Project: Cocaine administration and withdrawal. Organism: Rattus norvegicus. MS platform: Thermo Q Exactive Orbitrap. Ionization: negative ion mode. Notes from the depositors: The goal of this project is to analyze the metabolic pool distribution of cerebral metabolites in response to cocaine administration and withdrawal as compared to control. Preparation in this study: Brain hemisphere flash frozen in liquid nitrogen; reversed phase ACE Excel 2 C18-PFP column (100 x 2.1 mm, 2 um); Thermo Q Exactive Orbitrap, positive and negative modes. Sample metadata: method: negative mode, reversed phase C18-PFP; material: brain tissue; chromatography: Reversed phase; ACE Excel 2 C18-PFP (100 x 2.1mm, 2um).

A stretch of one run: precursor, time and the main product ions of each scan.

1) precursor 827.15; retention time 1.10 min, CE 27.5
340.94=199, 424.89=56, 442.77=61, 503.03=629, 545.28=130, 586.91=188, 604.85=184, 664.99=999, 707.21=192, 749.18=321, 766.50=44, 767.14=192

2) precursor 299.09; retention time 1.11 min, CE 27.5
166.98=999

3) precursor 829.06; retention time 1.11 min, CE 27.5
341.01=83, 442.95=65, 485.08=42, 503.03=495, 504.15=134, 587.09=84, 604.92=76, 665.06=999, 666.08=373, 707.23=60, 708.32=43, 748.99=188, 750.03=103, 767.05=129, 768.04=65

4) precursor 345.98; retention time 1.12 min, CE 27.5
210.94=999

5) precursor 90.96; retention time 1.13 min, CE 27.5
58.92=81, 70.89=93, 88.99=49, 90.90=999

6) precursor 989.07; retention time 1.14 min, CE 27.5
323.09=191, 502.93=111, 587.05=79, 604.77=80, 664.98=384, 707.20=126, 749.12=167, 766.95=99, 827.12=999, 869.36=84, 911.15=73, 929.24=44

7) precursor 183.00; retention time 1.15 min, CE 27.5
164.98=999

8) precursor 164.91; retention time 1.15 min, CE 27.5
121.04=47, 136.97=769, 137.88=42, 148.92=52, 164.96=999

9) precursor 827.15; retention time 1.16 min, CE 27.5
340.95=192, 383.15=462, 384.23=50, 442.19=43, 442.97=106, 485.21=591, 503.10=684, 545.18=463, 586.87=239, 604.90=177, 647.23=131, 665.10=999, 707.30=114, 749.20=894, 766.92=185, 809.04=402

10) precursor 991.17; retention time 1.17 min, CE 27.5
383.03=61, 485.20=535, 486.13=460, 604.97=127, 605.97=162, 664.98=345, 665.96=558, 708.28=83, 749.17=103, 750.07=232, 767.05=45, 768.01=79, 827.24=407, 828.15=999, 870.37=136, 911.35=85, 912.03=376, 929.98=130

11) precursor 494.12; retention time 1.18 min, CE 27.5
143.04=90, 161.09=999, 216.02=130, 221.16=83, 276.03=269, 277.09=125, 279.14=53, 305.23=124, 325.46=65, 326.27=43, 330.15=48, 341.14=59, 370.23=131, 383.27=167, 405.21=44, 406.13=48, 412.99=144, 434.36=347, 442.87=53, 449.09=213, 449.98=161, 455.06=593, 455.68=128, 456.35=43, 460.90=50, 464.02=595, 476.14=193, 485.21=340

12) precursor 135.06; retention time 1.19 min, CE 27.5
90.98=14, 91.92=40, 134.97=999

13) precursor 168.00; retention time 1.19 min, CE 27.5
123.96=999, 148.09=734

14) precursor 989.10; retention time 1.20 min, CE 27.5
383.10=74, 485.26=501, 503.02=140, 545.24=72, 604.98=229, 664.99=875, 707.25=92, 749.03=264, 766.93=90, 827.07=999, 869.19=74, 911.04=317, 928.99=108

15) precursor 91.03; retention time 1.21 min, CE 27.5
58.94=65, 70.90=80, 88.91=51, 90.93=999

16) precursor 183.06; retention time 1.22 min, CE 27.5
164.93=999

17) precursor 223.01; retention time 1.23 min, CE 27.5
205.16=371, 205.99=999

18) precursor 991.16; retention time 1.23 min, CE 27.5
383.15=44, 485.23=336, 486.18=223, 503.01=110, 504.03=85, 605.07=129, 606.05=153, 665.05=443, 666.07=750, 707.32=46, 708.27=87, 749.14=124, 750.03=234, 766.94=45, 767.97=151, 827.19=389, 828.06=999, 870.33=135, 911.34=84, 912.19=441, 930.07=173

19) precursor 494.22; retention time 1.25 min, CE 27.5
161.01=419, 213.98=59, 251.29=119, 264.79=86, 270.10=58, 276.98=270, 310.35=49, 315.23=82, 323.11=62, 379.06=153, 405.24=64, 406.03=53, 413.13=62, 434.23=456, 435.09=59, 455.30=278, 459.45=51, 464.03=999, 476.39=183, 477.01=105, 485.37=183

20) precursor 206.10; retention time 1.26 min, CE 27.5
108.04=59, 161.98=999, 176.98=83, 187.90=622

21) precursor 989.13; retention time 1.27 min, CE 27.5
383.25=74, 485.14=606, 503.13=115, 545.31=110, 574.81=53, 604.36=44, 605.02=326, 647.16=47, 664.98=969, 707.21=95, 749.15=235, 767.00=99, 827.06=999, 869.32=74, 910.99=365, 928.89=111

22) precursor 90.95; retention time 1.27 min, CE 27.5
58.91=57, 70.89=104, 88.90=52, 90.91=999

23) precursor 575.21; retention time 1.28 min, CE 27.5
221.43=101, 238.20=56, 340.14=77, 464.00=85, 494.02=447, 494.73=99, 515.26=999, 530.18=125, 536.26=985, 544.99=996, 557.35=93

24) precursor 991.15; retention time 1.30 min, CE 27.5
340.84=53, 502.99=211, 504.00=163, 545.14=84, 546.06=102, 574.87=76, 575.97=49, 604.90=168, 605.90=244, 647.31=40, 648.30=62, 665.05=583, 666.08=792, 667.12=49, 707.25=72, 708.35=138, 749.27=231, 750.07=268, 766.95=75, 767.84=146, 827.15=478, 828.07=999, 829.17=82, 870.23=50, 911.25=110, 912.17=451, 913.31=59, 930.03=138, 970.97=41, 972.04=196

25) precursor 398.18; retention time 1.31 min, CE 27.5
218.03=999, 219.11=113

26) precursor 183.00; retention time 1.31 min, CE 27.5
139.05=41, 164.97=999

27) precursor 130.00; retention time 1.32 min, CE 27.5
130.16=999

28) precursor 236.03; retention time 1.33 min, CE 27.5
191.98=999

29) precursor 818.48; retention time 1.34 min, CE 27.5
656.15=198, 677.15=153, 698.25=187, 707.16=168, 737.16=999, 758.35=629, 779.24=788, 788.20=484

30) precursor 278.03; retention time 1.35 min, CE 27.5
101.03=61, 116.09=126, 158.12=63, 160.90=81, 188.07=999, 218.10=140, 230.00=467, 259.96=112

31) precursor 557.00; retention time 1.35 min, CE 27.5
188.00=135, 230.04=51, 277.99=999

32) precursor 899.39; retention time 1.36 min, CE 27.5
647.18=79, 698.28=96, 737.33=395, 758.32=271, 779.22=192, 788.17=112, 818.21=999, 827.13=48, 839.32=450, 860.22=592, 860.94=83, 869.13=268, 869.76=48

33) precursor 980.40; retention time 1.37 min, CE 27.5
485.18=83, 647.04=40, 665.06=54, 767.10=47, 779.30=145, 788.39=149, 809.05=63, 818.05=670, 827.11=56, 839.44=440, 860.30=387, 869.18=191, 899.16=999, 899.86=101, 920.34=629, 941.22=970, 950.23=344

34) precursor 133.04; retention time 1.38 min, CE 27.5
75.09=1, 85.12=1, 86.99=1, 101.04=1, 116.01=1, 133.22=999

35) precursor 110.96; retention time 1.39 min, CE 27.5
111.04=999

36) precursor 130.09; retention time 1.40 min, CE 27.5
129.99=999

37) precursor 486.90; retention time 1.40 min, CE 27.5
200.04=45, 243.05=999

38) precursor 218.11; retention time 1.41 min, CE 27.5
88.01=999, 146.08=69

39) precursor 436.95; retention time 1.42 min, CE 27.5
218.23=999

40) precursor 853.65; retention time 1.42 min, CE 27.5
272.13=342, 374.20=337, 375.11=248, 390.10=130, 459.14=778, 477.14=164, 478.12=328, 510.83=407, 542.47=846, 577.43=98, 579.08=116, 615.95=89, 633.65=999, 634.28=92, 670.82=205, 673.23=271, 815.92=406, 823.93=774, 834.32=817, 835.05=391, 836.31=134, 837.13=198
